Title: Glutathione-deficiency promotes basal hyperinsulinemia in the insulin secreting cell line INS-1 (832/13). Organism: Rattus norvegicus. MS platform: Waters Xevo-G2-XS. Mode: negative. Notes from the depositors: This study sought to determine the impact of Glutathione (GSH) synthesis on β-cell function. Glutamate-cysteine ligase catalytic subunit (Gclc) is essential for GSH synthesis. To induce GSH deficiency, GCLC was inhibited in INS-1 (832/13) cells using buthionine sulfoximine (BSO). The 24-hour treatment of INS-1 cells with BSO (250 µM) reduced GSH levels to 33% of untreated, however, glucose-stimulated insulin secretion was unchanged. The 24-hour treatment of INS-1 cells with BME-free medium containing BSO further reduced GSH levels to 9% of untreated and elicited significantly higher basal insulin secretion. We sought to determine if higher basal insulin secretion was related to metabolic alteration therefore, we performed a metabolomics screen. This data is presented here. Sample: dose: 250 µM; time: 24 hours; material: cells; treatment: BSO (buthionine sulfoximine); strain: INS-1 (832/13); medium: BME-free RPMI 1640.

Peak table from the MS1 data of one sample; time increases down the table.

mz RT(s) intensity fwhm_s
218.067 401 6.5e4 4
200.056 401 3.9e4 4
391.136 401 2.3e4 2
102.055 401 6.6e3 5
246.100 401 5.6e3 4
260.076 401 5.1e3 5
128.034 402 3.3e4 5
532.189 402 3.1e4 3
233.078 402 1.6e4 2
306.084 402 6.2e3 5
879.389 403 2.9e4 2
472.737 403 5.4e3 3
428.214 403 1.3e4 3
1144.237 404 9.2e3 5
225.111 404 9.0e3 3
423.274 404 5.0e3 4
421.156 404 2.1e4 3
439.155 404 1.2e4 3
442.155 404 6.3e3 4
243.096 405 5.0e3 3
243.099 405 5.3e3 3
405.151 405 1.8e4 2
396.114 406 1.3e4 3
508.144 406 4.9e3 4
305.135 406 4.7e3 12
398.128 407 2.3e4 5
234.873 408 7.4e3 6
237.870 408 9.1e3 5
162.892 408 6.0e3 4
240.870 408 1.4e4 5
238.869 408 8.6e3 6
239.870 408 5.5e3 3
242.873 408 5.0e3 6
175.035 409 2.0e4 2
225.166 409 6.7e3 3
522.206 409 5.0e3 5
391.134 410 9.3e3 3
280.105 410 2.4e4 13
366.121 410 8.7e3 6
219.063 411 6.8e3 4
436.229 411 1.2e4 4
266.087 411 4.8e3 8
421.074 412 1.3e4 4
633.321 412 8.4e3 3
558.065 412 2.6e4 2
478.182 412 7.1e3 4
204.051 412 1.3e4 5
203.067 413 1.4e4 2
186.039 413 9.7e3 8
306.083 413 3.8e4 6
462.184 413 8.5e3 2
471.106 413 6.2e3 3
448.168 413 7.8e3 3
237.090 414 3.9e4 16
477.189 414 9.8e3 6
508.143 414 9.6e3 3
343.091 414 7.1e3 3
693.296 414 2.4e4 2
469.163 414 1.4e4 3
458.224 414 7.4e3 3
560.256 414 7.3e3 3
919.368 414 7.0e3 2
601.277 414 5.7e3 3
232.922 414 8.8e3 4
76.969 415 5.1e3 27
172.957 415 3.9e4 14
154.946 415 2.2e4 14
196.993 415 1.4e4 15
94.979 415 1.3e4 24
232.925 415 1.0e4 12
864.416 415 6.3e3 3
429.059 416 1.2e4 2
391.143 416 1.1e4 3
373.100 416 4.8e3 3
246.071 416 1.1e4 3
229.082 416 9.8e3 3
462.175 416 4.3e4 2
171.006 416 1.7e4 4
120.011 417 1.6e4 3
248.973 417 9.1e3 60
260.998 417 6.7e3 3
220.064 418 1.3e4 2
197.567 418 5.9e3 2
440.345 418 4.1e4 2
334.125 418 2.8e4 2
440.516 418 9.2e3 2
424.047 418 4.8e4 1
476.193 418 1.8e4 1
396.140 418 1.6e4 2
494.027 418 1.1e4 2
496.029 418 9.2e3 2
492.026 418 8.1e3 2
325.184 418 7.2e3 17
302.067 418 5.7e3 1
493.028 418 5.3e3 2
291.084 419 3.0e4 2
387.044 419 1.5e4 1
435.124 419 9.5e3 1
318.045 419 6.6e3 1
632.207 419 5.5e3 4
191.018 419 5.5e3 2
522.041 419 5.5e3 1
240.870 419 5.4e3 3
252.914 419 2.2e4 3
562.036 419 1.9e4 3
156.926 419 1.9e4 3
344.004 419 5.0e3 8
236.882 420 2.3e4 3
760.070 420 5.9e4 2
196.923 420 2.7e4 3
660.003 420 2.5e4 3
880.020 420 2.2e4 2
558.302 420 1.3e4 2
408.010 420 1.2e4 3
782.052 420 1.2e4 3
1081.119 420 1.1e4 3
540.589 420 8.9e3 2
426.022 420 8.1e3 3
541.592 420 6.5e3 2
697.990 420 4.9e3 2
79.956 420 5.2e4 3
216.907 420 2.4e4 2
540.479 420 1.8e4 3
97.612 420 1.6e4 2
176.918 420 1.4e4 3
97.959 420 1.2e4 3
662.100 420 6.4e3 3
134.046 420 6.4e3 3
195.927 420 4.9e3 3
168.042 421 8.0e3 5
726.025 422 4.1e4 3
239.014 422 6.4e3 3
762.034 422 5.6e3 4
303.036 422 5.2e4 3
485.106 422 1.6e4 2
564.069 422 1.1e4 4
727.998 422 8.1e3 3
111.018 422 6.1e3 3
255.235 422 5.4e3 2
806.998 422 6.7e4 2
303.032 422 4.9e4 2
494.047 422 3.7e4 3
482.956 422 2.7e4 4
1010.082 422 2.6e4 3
666.044 422 7.8e3 4
405.152 422 7.1e3 3
202.071 423 2.4e4 3
704.041 423 8.4e3 3
748.005 423 6.7e3 3
709.031 423 5.4e3 3
644.031 423 5.2e3 3
617.053 423 5.1e3 3
272.958 423 4.8e3 3
403.198 423 5.5e4 3
606.761 423 5.1e4 3
607.957 423 4.9e4 3
809.158 423 4.1e4 4
607.337 423 4.0e4 3
610.869 423 2.3e4 3
403.362 423 1.6e4 2
612.097 423 1.5e4 2
300.355 423 1.1e4 2
610.712 423 1.1e4 2
809.152 423 4.5e4 4
609.190 423 9.4e3 2
666.038 423 7.0e3 4
609.328 423 6.9e3 2
384.985 424 7.0e4 3
362.004 424 7.8e3 3
333.059 424 3.6e4 3
710.049 424 1.5e4 3
837.404 424 1.2e4 3
845.976 424 4.8e3 2
239.173 424 2.8e4 2
240.895 424 1.5e4 2
954.057 424 1.4e4 2
441.970 424 1.3e4 2
642.894 424 1.1e4 2
464.947 424 1.0e4 2
952.095 424 5.4e3 2
316.868 424 5.0e3 2
480.963 425 7.0e4 2
158.924 425 2.1e4 2
298.859 425 7.2e3 2
220.879 425 5.6e3 3
293.135 425 4.9e3 5
421.202 426 6.8e4 2
421.369 426 2.4e4 2
260.872 426 2.1e4 3
345.009 426 8.8e3 4
280.022 426 7.8e3 4
584.911 426 6.9e3 3
211.002 426 6.3e3 4
606.197 426 5.1e4 2
707.032 426 3.1e4 3
671.012 426 2.9e4 3
689.020 426 2.3e4 3
306.048 426 1.1e4 3
461.001 426 5.1e3 4
129.018 426 4.2e4 2
